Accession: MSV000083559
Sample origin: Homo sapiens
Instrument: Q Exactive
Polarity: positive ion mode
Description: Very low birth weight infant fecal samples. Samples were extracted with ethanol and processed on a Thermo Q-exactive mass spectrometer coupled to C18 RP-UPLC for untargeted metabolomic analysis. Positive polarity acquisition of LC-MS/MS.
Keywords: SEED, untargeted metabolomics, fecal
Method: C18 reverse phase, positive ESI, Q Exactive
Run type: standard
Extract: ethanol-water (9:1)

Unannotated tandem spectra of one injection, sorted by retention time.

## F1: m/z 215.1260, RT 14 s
95.086 3
106.964 2
123.080 3
157.026 70
170.058 5
192.949 8
197.118 2
215.126 100

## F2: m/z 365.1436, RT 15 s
57.071 3
80.948 6
90.977 45
91.981 4
99.974 3
150.819 3
158.965 12
164.921 6
185.042 28
192.066 7
194.250 4
203.053 42
243.100 4
278.903 6
300.884 75
301.884 19
365.138 100

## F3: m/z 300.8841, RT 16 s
80.948 26
89.059 6
100.868 6
102.091 7
138.122 6
164.921 100
175.832 7
232.909 7
278.896 7
300.885 53

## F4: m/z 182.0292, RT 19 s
72.937 7
80.945 3
90.948 3
95.049 4
113.964 51
116.966 13
123.044 4
123.081 4
125.060 6
130.982 16
131.974 21
137.096 3
141.959 10
144.998 12
156.998 8
158.017 6
159.013 100
159.969 11
160.014 12
165.091 4

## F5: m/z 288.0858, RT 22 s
59.066 3
83.049 4
84.960 4
90.977 20
91.074 4
101.060 5
149.096 5
226.086 22
237.908 6
258.944 6
276.954 18
288.086 100

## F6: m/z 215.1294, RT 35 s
84.960 1
157.026 2
158.928 1
173.107 1
176.938 2
204.933 1
215.130 100

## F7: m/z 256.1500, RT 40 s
57.070 3
71.086 4
81.070 3
84.960 16
95.086 4
97.101 3
99.081 3
140.068 100
158.928 7
176.939 12
194.950 3
200.919 4
204.934 13
232.929 31
250.939 15

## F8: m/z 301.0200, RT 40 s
185.083 8
186.090 29
187.093 4
204.032 8
214.086 7
221.059 100
222.063 12
242.081 4

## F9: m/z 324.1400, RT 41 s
68.878 5
164.107 55
195.029 6
216.103 11
234.112 100
235.116 24
262.144 51
280.154 34
324.144 28

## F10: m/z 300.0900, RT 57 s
58.011 6
73.084 5
89.060 10
89.088 5
96.863 5
111.080 5
133.086 6
212.108 24
238.087 65
239.090 8
256.098 12
282.076 100
283.079 22
300.086 50

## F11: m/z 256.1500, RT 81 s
57.070 4
69.070 5
71.086 3
81.070 4
83.049 4
84.960 16
93.070 3
95.086 4
99.044 5
109.101 3
139.861 3
140.068 100
149.060 4
158.928 5
176.938 5
204.934 7
214.868 3
228.913 4
232.929 33
250.939 17

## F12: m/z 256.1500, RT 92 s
57.070 5
71.086 4
74.097 4
81.070 4
84.960 18
89.060 4
95.086 5
140.068 100
158.928 6
176.938 13
204.934 6
209.154 3
218.928 3
222.944 5
223.282 3
226.994 3
232.929 30
250.940 22

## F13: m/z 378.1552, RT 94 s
188.107 21
189.114 9
228.102 100
229.105 20
288.123 10
302.139 13
378.156 9

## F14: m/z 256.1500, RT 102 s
57.070 5
69.070 3
71.085 4
81.070 5
84.960 7
107.085 4
140.068 100
158.928 7
176.938 13
204.934 6
212.107 4
232.929 29
250.939 21

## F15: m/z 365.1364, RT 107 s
67.028 4
149.024 7
192.102 18
343.655 5
365.136 100

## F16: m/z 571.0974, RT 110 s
146.069 4
293.013 16
301.073 100
302.075 14

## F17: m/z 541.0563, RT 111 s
92.050 8
108.044 17
116.028 3
156.012 100
157.015 5
271.032 62
272.034 8

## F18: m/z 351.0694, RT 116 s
90.977 16
111.083 2
136.828 3
150.913 3
173.095 36
205.085 51
206.089 3
226.108 13
228.086 2
282.905 4
336.000 3
351.070 100

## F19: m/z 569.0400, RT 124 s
92.049 6
108.044 18
156.011 100
157.015 5
285.020 58
286.023 7

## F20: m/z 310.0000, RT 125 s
210.055 10
210.091 5
238.086 83
239.090 13
282.076 100
283.079 19

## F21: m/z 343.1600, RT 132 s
105.034 64
106.037 6
163.076 100
164.079 11
198.091 5
282.076 8
296.092 5
298.107 8
310.107 20
311.111 5
312.122 8

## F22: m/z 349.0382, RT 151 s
89.060 4
105.070 6
121.065 6
133.065 100
134.068 7
330.057 10
349.037 31

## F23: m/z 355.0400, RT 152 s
52.006 67
52.027 71
74.951 77
79.112 76
81.925 79
82.945 86
82.954 79
134.060 95
317.323 97
332.735 100
351.772 95

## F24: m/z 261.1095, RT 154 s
51.959 3
51.963 3
69.034 4
90.977 31
101.060 5
116.052 4
137.904 4
186.113 5
258.890 4
261.109 100

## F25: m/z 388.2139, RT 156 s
59.050 14
104.983 9
298.070 11
316.081 100
344.113 15
353.146 3

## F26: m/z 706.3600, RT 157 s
117.970 6
139.073 27
155.068 33
197.115 37
213.110 88
234.045 6
237.255 7
255.156 12
257.136 12
271.152 100
320.128 14
321.134 48
354.293 7
354.972 7
537.336 6
635.376 8
706.359 39

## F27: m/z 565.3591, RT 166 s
83.049 12
156.088 5
180.125 6
184.073 23
201.933 7
239.061 7
313.797 5
321.268 6
367.226 6
417.224 7
565.356 100

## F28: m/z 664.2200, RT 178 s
60.005 3
140.068 4
337.104 53
338.110 5
350.100 100
351.103 16
366.055 5

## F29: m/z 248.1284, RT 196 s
59.050 3
87.044 7
115.076 4
124.087 69
125.090 4
158.082 2
189.113 2
218.118 4
248.128 100

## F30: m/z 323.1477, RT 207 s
53.065 3
59.050 5
71.010 3
75.919 3
87.044 5
115.075 5
128.954 3
168.988 3
220.749 3
284.248 3
323.147 100

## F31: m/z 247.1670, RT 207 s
87.044 17
101.060 11
124.087 100
125.091 6
172.096 6
186.113 5

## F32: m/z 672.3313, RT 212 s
268.097 100
269.100 15
286.107 43
287.110 6
314.138 39
315.141 7

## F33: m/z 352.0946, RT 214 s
57.081 1
80.948 8
90.977 9
158.964 1
161.042 1
191.877 1
194.203 1
216.922 1
230.139 5
268.097 5
305.079 2
314.085 2
319.096 6
328.101 5
333.112 18
334.104 7
335.110 1
342.118 10
352.091 100

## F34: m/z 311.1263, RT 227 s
71.050 4
73.029 4
80.948 4
83.049 12
87.044 5
90.977 5
95.049 4
107.086 4
107.967 4
108.044 6
121.101 4
142.939 100
148.088 4
156.011 13
156.077 21
238.065 4
238.086 28
266.081 5
282.077 23
283.081 4
284.092 19
311.125 66

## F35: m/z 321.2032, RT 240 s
63.965 6
71.011 5
89.060 6
128.953 6
184.890 8
228.142 7
321.203 100

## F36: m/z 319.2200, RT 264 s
55.018 16
80.948 3
87.044 4
113.060 100
114.063 4
140.977 3
319.223 56

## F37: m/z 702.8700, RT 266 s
67.908 4
84.038 4
90.977 40
134.080 3
142.125 4
158.964 63
169.845 4
226.952 100
258.973 5
292.087 5
362.928 8

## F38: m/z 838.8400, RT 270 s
58.910 5
77.074 5
82.911 6
90.977 38
129.920 7
158.964 51
226.952 100
338.876 6
362.924 7
435.133 6

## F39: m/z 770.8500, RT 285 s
90.977 55
105.848 3
158.964 64
226.952 100
265.251 3
284.197 4
294.940 4
300.076 4
362.928 17
430.911 5
628.988 4
747.536 4

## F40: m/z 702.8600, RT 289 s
89.060 3
90.977 58
158.964 62
226.952 100
227.956 4
327.229 4
362.926 16

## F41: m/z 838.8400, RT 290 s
90.977 41
118.032 4
158.964 53
226.952 100
226.972 7
324.937 4
362.926 17
398.310 5
430.916 9
509.233 4
764.084 5

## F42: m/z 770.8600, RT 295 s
90.977 44
158.964 57
226.952 100
362.927 15
430.918 4
446.125 4
551.244 3

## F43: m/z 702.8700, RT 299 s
90.977 40
158.964 49
226.952 100
362.927 17

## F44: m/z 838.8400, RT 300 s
59.050 6
90.977 44
123.106 4
141.948 4
158.964 58
226.952 100
356.322 4
362.927 16
367.147 3
430.915 16
639.579 4
734.501 5

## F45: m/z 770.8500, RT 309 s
90.977 56
158.964 60
226.952 100
262.301 3
311.746 3
362.927 17
592.990 4
611.839 4

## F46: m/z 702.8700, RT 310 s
89.060 4
90.977 55
158.964 58
226.952 100
294.938 4
362.926 12

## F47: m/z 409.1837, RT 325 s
55.055 4
57.070 38
59.991 17
89.042 4
116.053 73
117.057 4
172.116 100
173.119 10
204.088 19

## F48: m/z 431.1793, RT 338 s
114.846 1
119.086 11
135.080 2
217.021 1
258.790 1
415.144 1
431.179 100

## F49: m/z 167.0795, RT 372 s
87.044 14
124.087 100
125.071 7
125.082 7
125.090 6
167.080 19

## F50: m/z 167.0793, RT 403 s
87.044 49
124.087 100
125.071 8
125.082 14
125.091 9
167.080 27

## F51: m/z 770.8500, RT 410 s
90.977 46
158.964 53
167.126 7
214.794 7
226.951 100
318.084 8
362.925 24
414.857 7

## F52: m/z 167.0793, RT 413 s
87.044 46
124.087 100
125.071 9
125.082 14
125.090 8
167.080 26

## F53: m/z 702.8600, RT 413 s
90.977 57
158.964 47
226.952 100
294.938 5
360.842 4
362.927 15
438.801 4
640.263 5

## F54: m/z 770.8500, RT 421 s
90.977 40
141.109 4
158.964 53
226.952 100
258.171 4
321.147 4
362.926 23
491.156 5

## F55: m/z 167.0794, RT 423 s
87.044 40
124.087 100
125.071 8
125.082 12
125.091 7
167.080 20

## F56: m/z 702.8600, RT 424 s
87.044 4
90.977 45
158.964 53
226.952 100
362.927 14
653.137 3

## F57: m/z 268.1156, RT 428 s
73.029 3
87.044 47
90.977 63
98.984 7
101.060 53
132.987 5
158.965 16
172.097 65
173.101 7
186.113 100
187.116 9
194.079 5
208.095 6
268.117 20

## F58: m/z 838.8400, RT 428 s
59.050 7
62.045 4
63.899 4
90.977 31
131.999 6
137.939 4
158.964 50
207.863 5
226.952 100
246.962 5
362.927 7
420.483 5
441.280 5

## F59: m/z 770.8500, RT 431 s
90.977 51
158.964 49
226.952 100
227.955 3
362.926 11

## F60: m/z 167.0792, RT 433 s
84.044 3
87.044 61
88.047 4
124.087 100
125.071 12
125.082 17
125.091 6
167.080 34

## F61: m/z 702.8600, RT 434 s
90.977 51
158.964 59
226.952 100
227.954 3
294.937 3
362.927 12

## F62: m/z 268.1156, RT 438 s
73.029 4
87.044 56
90.977 78
98.984 8
101.060 70
102.063 4
132.987 4
158.964 16
172.097 74
173.100 6
186.113 100
187.116 11
194.079 4
208.095 5
268.116 19

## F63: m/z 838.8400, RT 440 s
59.050 3
81.070 3
90.977 29
119.920 3
158.964 40
226.952 100
294.940 4
297.100 3
350.218 4
357.838 4
362.928 6
380.361 3
392.179 4
392.230 3
430.912 6
